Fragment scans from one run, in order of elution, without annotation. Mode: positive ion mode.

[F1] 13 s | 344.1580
(344.1544 5)
(326.1427 8)
(239.1120 15)
(221.1020 4)
(211.1195 14)
(195.0860 6)
(167.0959 4)
(166.0959 48)
(156.0786 5)
(111.0740 5)
(110.0710 100)
(110.0483 4)
(83.0606 7)

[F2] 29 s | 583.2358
(565.2281 9)
(437.1708 12)
(363.1514 9)
(345.1399 18)
(336.1192 29)
(279.0963 8)
(249.1258 9)
(248.1239 48)
(239.1018 9)
(221.0921 40)
(217.0808 15)
(194.1008 13)
(193.0961 100)
(189.0853 17)
(182.0814 6)
(147.0753 65)
(136.0746 42)
(130.0485 25)

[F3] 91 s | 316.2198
(217.1273 7)
(216.1220 61)
(203.1394 16)
(199.1807 27)
(176.0913 8)
(176.0659 5)
(159.0655 29)
(149.0604 9)
(110.0692 8)
(87.0997 8)
(86.0958 100)

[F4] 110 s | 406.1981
(395.1675 4)
(379.1868 8)
(374.1593 5)
(297.1258 6)
(296.1213 100)
(266.1091 7)
(251.1306 7)
(230.1537 5)
(229.1534 16)
(199.0668 19)
(169.0577 7)
(138.0535 7)
(129.1010 5)

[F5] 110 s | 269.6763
(253.1721 3)
(251.1464 3)
(229.1584 5)
(228.1695 3)
(223.1545 3)
(211.1446 3)
(185.1024 6)
(178.1333 6)
(175.1174 15)
(136.0743 3)
(115.0859 4)
(112.0889 4)
(111.0772 3)
(110.0707 100)
(93.0457 12)
(86.0985 10)
(83.0603 16)
(70.0661 4)

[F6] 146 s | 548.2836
(548.2830 100)
(546.3324 4)
(545.3271 5)
(411.2018 4)
(386.2209 4)
(385.2190 22)
(350.1801 4)
(322.1890 4)
(286.1502 6)
(281.1509 5)
(269.1416 4)
(268.1403 22)
(263.1060 9)
(251.1143 10)
(240.1460 3)
(209.0915 4)
(182.0795 5)
(129.1016 4)

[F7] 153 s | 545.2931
(342.2080 7)
(300.1913 6)
(299.1342 16)
(271.1401 8)
(246.1078 8)
(230.1566 19)
(229.1543 100)
(229.1144 10)
(229.1005 9)
(228.0973 27)
(213.1575 8)
(211.0913 6)
(210.0875 29)
(201.1231 14)
(185.1628 9)
(159.0759 10)
(141.0652 7)
(86.0963 7)

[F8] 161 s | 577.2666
(358.1825 7)
(357.1768 32)
(349.1570 9)
(332.1335 6)
(331.1432 27)
(246.1437 9)
(242.1517 8)
(230.1566 7)
(229.1552 65)
(229.1190 26)
(202.1273 10)
(201.1239 100)
(200.1018 9)
(172.1082 7)
(167.0818 8)
(156.1011 7)
(150.0579 15)
(101.0705 26)

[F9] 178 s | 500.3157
(367.1619 4)
(300.1884 3)
(276.1552 3)
(244.1348 3)
(243.1322 8)
(230.1573 12)
(229.1552 100)
(228.1344 7)
(201.1457 3)
(200.1405 22)
(189.1257 4)
(183.1136 7)
(155.1186 8)
(141.1042 5)
(132.1015 7)
(129.1031 12)
(86.0962 9)
(70.0664 7)

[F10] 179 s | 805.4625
(805.4620 100)
(642.3990 2)
(630.3616 2)
(624.3887 1)
(596.3964 1)
(590.3000 1)
(526.3226 1)
(525.3166 4)
(449.2913 1)
(420.2278 1)
(351.2239 1)
(350.2203 7)
(325.2249 1)
(256.1291 2)
(247.1112 3)
(217.1193 2)
(211.1449 1)
(183.1488 1)

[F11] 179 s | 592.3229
(453.2515 28)
(340.1609 30)
(293.1163 22)
(292.1306 23)
(283.1657 18)
(275.1735 33)
(265.1566 17)
(247.1123 100)
(235.1452 22)
(228.1342 18)
(226.1197 21)
(215.1029 32)
(188.0925 24)
(187.1082 19)
(185.1293 30)
(157.1340 24)
(147.0771 21)
(129.1024 24)

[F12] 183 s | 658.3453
(414.2373 18)
(396.2258 19)
(386.2420 15)
(369.2183 6)
(368.2313 12)
(351.2061 11)
(315.1685 6)
(301.1516 19)
(297.1567 14)
(284.1457 5)
(283.1413 39)
(282.1829 8)
(252.1353 5)
(246.1173 11)
(245.1143 100)
(214.1190 13)
(186.1243 7)
(183.1142 7)

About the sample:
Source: Homo sapiens
MS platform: maXis
Preparation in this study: Milk extracted with ethanol; C18 reversed-phase UPLC on a Bruker maXis Impact, positive mode LC-MS/MS.
Study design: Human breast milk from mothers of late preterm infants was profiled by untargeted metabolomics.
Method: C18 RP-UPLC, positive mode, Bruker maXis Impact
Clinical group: healthy
Material: breast milk
Extract: ethanol
Accession: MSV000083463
